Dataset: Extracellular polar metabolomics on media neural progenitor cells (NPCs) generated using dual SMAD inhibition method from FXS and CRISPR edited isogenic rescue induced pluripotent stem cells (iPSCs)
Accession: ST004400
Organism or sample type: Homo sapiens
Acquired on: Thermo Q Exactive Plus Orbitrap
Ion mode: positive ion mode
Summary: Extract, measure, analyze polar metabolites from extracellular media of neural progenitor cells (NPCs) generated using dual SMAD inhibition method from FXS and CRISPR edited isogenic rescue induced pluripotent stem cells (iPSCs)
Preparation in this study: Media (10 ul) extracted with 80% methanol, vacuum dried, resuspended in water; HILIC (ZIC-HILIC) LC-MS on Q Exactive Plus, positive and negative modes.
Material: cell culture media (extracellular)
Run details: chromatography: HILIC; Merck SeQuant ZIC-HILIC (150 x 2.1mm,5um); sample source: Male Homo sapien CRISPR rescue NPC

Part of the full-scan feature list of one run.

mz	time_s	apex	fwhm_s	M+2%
144.102	538	1.6e5	62	-
128.126	538	6.0e4	32	-
169.133	538	5.8e4	12	-
237.196	538	5.0e4	13	-
204.123	540	1.6e5	32	-
115.106	540	5.7e4	17	-
157.170	541	6.3e4	24	-
129.055	541	5.2e4	14	-
118.082	543	1.3e5	55	-
304.300	543	9.6e4	35	-
273.253	543	6.7e4	14	-
213.142	543	6.7e4	43	-
149.107	543	5.5e4	9	-
213.094	543	4.9e4	27	-
276.119	544	1.5e5	12	-
146.027	544	1.2e5	23	-
245.074	544	1.1e5	12	-
202.155	544	5.4e4	16	-
154.050	544	4.8e4	12	-
75.057	544	4.7e4	9	-
116.090	544	4.6e4	12	-
192.032	546	2.2e5	22	-
127.058	546	9.9e4	80	-
105.099	546	8.7e4	46	-
214.099	546	7.5e4	52	-
172.108	546	5.2e4	22	-
212.084	546	5.1e4	14	-
118.083	547	1.1e5	33	-
165.113	547	1.0e5	122	-
190.071	547	8.5e4	65	-
339.264	547	5.7e4	24	-
147.168	547	4.7e4	10	-
98.072	548	1.8e5	70	-
298.052	548	1.2e5	19	-
94.045	548	7.4e4	39	-
72.045	548	6.6e4	83	-
343.123	548	5.2e4	14	-
117.139	548	4.9e4	14	-
225.123	548	4.8e4	30	-
164.118	550	2.6e5	55	-
